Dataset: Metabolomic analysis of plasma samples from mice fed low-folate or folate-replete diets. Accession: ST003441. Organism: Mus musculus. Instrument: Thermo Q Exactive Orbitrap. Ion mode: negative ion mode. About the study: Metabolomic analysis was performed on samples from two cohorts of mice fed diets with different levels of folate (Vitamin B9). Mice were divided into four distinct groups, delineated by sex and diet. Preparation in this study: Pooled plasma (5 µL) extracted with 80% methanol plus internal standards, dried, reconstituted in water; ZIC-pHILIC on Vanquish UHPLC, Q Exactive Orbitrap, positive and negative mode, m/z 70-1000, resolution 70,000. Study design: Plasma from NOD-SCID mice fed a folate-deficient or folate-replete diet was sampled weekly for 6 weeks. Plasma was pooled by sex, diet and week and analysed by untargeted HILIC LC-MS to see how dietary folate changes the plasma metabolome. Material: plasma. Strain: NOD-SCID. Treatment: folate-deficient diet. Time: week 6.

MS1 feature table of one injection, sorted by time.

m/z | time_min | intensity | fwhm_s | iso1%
328.850 | 18.57 | 5.2e4 | 24 | -
292.828 | 18.57 | 4.6e4 | 12 | -
450.789 | 18.57 | 4.0e4 | 18 | -
466.763 | 18.57 | 3.9e4 | 15 | -
610.724 | 18.57 | 3.7e4 | 15 | -
156.914 | 18.57 | 2.6e4 | 10 | -
464.765 | 18.59 | 1.2e5 | 16 | -
278.853 | 18.59 | 4.4e4 | 17 | -
384.817 | 18.59 | 4.1e4 | 17 | -
520.731 | 18.59 | 4.0e4 | 12 | -
414.767 | 18.59 | 3.8e4 | 13 | -
506.755 | 18.59 | 3.0e4 | 15 | -
482.737 | 18.59 | 2.6e4 | 11 | -
814.609 | 18.59 | 2.4e4 | 9 | -
358.800 | 18.61 | 9.6e4 | 15 | -
480.739 | 18.61 | 5.7e4 | 12 | -
368.843 | 18.61 | 4.1e4 | 28 | -
586.704 | 18.61 | 4.0e4 | 11 | -
400.791 | 18.61 | 3.5e4 | 13 | -
320.844 | 18.61 | 2.7e4 | 17 | -
692.671 | 18.61 | 2.5e4 | 15 | -
123.902 | 18.63 | 2.4e5 | 10 | -
382.819 | 18.63 | 1.7e5 | 19 | -
398.793 | 18.63 | 9.5e4 | 16 | -
360.798 | 18.63 | 3.0e4 | 13 | -
440.804 | 18.63 | 2.6e4 | 17 | -
94.978 | 18.63 | 2.4e4 | 13 | -
448.791 | 18.65 | 1.6e5 | 21 | -
344.824 | 18.65 | 4.5e4 | 18 | -
154.063 | 18.65 | 3.0e4 | 29 | -
114.936 | 18.85 | 5.7e4 | 9 | -
160.910 | 18.99 | 4.2e4 | 43 | -
158.909 | 19.03 | 4.0e4 | 34 | -
123.902 | 19.08 | 2.1e5 | 6 | -
157.910 | 19.08 | 2.8e4 | 24 | -
156.909 | 19.10 | 1.2e5 | 36 | -
114.936 | 19.10 | 5.4e4 | 18 | -
123.902 | 19.18 | 2.0e5 | 22 | -
94.993 | 19.24 | 2.6e5 | 24 | -
143.108 | 19.44 | 2.3e5 | 24 | -
114.936 | 19.50 | 6.1e4 | 9 | -
79.957 | 19.66 | 2.5e4 | 88 | -
121.030 | 19.86 | 2.2e5 | 6 | -
114.936 | 19.86 | 4.8e4 | 13 | -
